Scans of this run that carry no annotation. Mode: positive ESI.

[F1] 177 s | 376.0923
128.9876 (5), 145.0286 (19), 149.0614 (9), 177.0538 (100), 178.0568 (10), 185.0410 (14), 195.0658 (14), 217.0443 (7)

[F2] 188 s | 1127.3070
127.0392 (4), 193.0493 (100), 194.0522 (9), 287.0547 (77), 288.0583 (12), 337.0920 (29), 338.0946 (4), 355.1026 (96), 356.1061 (17), 449.1094 (6)

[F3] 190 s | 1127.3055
127.0392 (4), 163.0400 (6), 193.0497 (100), 194.0530 (10), 287.0547 (91), 288.0583 (8), 325.0896 (9), 337.0920 (32), 338.0913 (4), 355.1019 (84), 356.1139 (12), 449.1096 (8)

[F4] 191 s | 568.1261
163.0383 (100), 164.0417 (13), 219.0187 (7), 237.0202 (6), 261.0282 (7), 287.0550 (21), 325.0936 (6), 343.0140 (7), 361.0251 (15), 363.0551 (8), 379.0291 (12), 381.0639 (19), 403.0368 (12), 487.0564 (9)

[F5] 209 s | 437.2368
120.0826 (6), 151.0400 (19), 435.2203 (6), 437.2354 (100)

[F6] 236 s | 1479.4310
177.0543 (46), 178.0574 (4), 207.0650 (100), 208.0686 (12), 287.0549 (12), 339.1073 (10), 369.1186 (21), 707.2175 (16), 708.2198 (6)

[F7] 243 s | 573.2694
265.1332 (13), 266.1382 (5), 309.1228 (64), 310.1297 (47), 311.1380 (100), 312.1401 (26), 313.1460 (5), 432.1904 (13), 433.1978 (8), 450.2023 (85), 451.2050 (37), 452.2156 (13), 573.2703 (12)

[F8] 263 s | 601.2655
265.1308 (6), 309.1239 (39), 310.1302 (39), 311.1393 (63), 312.1431 (13), 341.1505 (100), 342.1516 (20), 431.1820 (11), 432.1901 (7), 433.2024 (10), 478.1959 (55), 479.2033 (17), 480.2112 (18), 481.2206 (9)

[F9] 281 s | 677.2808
177.0549 (51), 178.0585 (7), 327.1311 (28), 328.1360 (8), 341.1486 (23), 342.1561 (18), 353.1154 (4), 367.1315 (12), 368.1323 (7), 508.2091 (5), 510.2227 (100), 511.2281 (29), 512.2281 (7), 536.2053 (29)

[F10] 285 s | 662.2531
122.0608 (4), 148.0719 (7), 243.1142 (20), 285.1226 (100), 286.1275 (18), 301.1186 (26), 302.1216 (7), 303.1344 (49), 304.1374 (12), 315.1340 (5), 430.1805 (5), 474.1721 (5), 599.2584 (5), 622.0291 (38)

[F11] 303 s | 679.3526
431.2877 (5), 459.2924 (4), 575.3379 (4), 593.3450 (13), 594.3511 (7), 622.0250 (7), 635.3607 (81), 636.3619 (29), 637.3708 (7), 679.3524 (100)

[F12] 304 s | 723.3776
637.3784 (9), 679.3886 (49), 680.3903 (19), 681.3906 (5), 723.3789 (100)

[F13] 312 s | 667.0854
309.1193 (4), 455.1847 (9), 622.0281 (100), 623.0302 (16), 623.2454 (15), 624.2481 (5)

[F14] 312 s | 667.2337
309.1202 (8), 455.1859 (20), 456.1890 (6), 540.0082 (5), 622.0291 (100), 623.0350 (19), 623.2458 (27), 624.2493 (11)

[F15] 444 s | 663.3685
413.1812 (5), 491.2634 (11), 540.0070 (7), 622.0315 (100), 623.0338 (11), 663.3718 (56)

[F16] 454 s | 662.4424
259.1881 (20), 260.1953 (8), 305.2761 (5), 306.2296 (5), 306.2791 (100), 307.2838 (14), 385.1442 (6), 540.0132 (7), 558.0191 (7), 622.0297 (80)

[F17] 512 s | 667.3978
148.9998 (7), 520.4069 (5), 541.3912 (14), 542.3942 (8), 622.0278 (100), 623.0326 (26), 667.3976 (17)

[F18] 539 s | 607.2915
460.2282 (3), 533.2575 (13), 534.2590 (3), 535.2696 (11), 536.2711 (6), 607.2906 (100)

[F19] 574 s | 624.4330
540.0054 (10), 622.0292 (100)

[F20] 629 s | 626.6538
478.9972 (5), 541.0038 (10), 542.0112 (7), 623.0331 (100), 624.0311 (66), 625.0381 (9)

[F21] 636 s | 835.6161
148.9977 (82), 190.9006 (6), 203.0513 (6), 284.8130 (5), 467.2521 (13), 687.6245 (18), 688.6236 (21), 709.6096 (47), 710.6214 (24), 711.6282 (7), 833.6116 (9), 835.6213 (100)

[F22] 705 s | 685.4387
216.9246 (3), 685.4360 (100)

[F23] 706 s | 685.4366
216.9224 (1), 226.9535 (1), 685.4357 (100)

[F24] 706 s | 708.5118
439.2035 (10), 495.2664 (69), 496.2657 (20), 497.2712 (4), 551.3293 (95), 552.3301 (45), 553.3297 (4), 607.3928 (100), 608.3932 (49), 609.3981 (8), 663.4523 (88), 664.4597 (46), 665.4567 (11), 708.5134 (5)

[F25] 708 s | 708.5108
216.9238 (5), 439.2054 (15), 440.2090 (5), 495.2679 (78), 496.2706 (18), 551.3301 (82), 552.3323 (34), 553.3385 (9), 607.3903 (100), 608.3961 (38), 609.4014 (11), 663.4520 (82), 664.4583 (42), 665.4596 (7)

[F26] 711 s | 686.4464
158.9656 (8), 216.9187 (11), 671.1122 (8), 686.4479 (100)

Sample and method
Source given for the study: food metagenome
Instrument: maXis
Study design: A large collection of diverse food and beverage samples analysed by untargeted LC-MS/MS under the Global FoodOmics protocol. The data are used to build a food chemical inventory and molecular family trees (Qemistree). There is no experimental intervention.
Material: kale
Method: dilution 1x
Study: GFOP - subsets - Qemistree
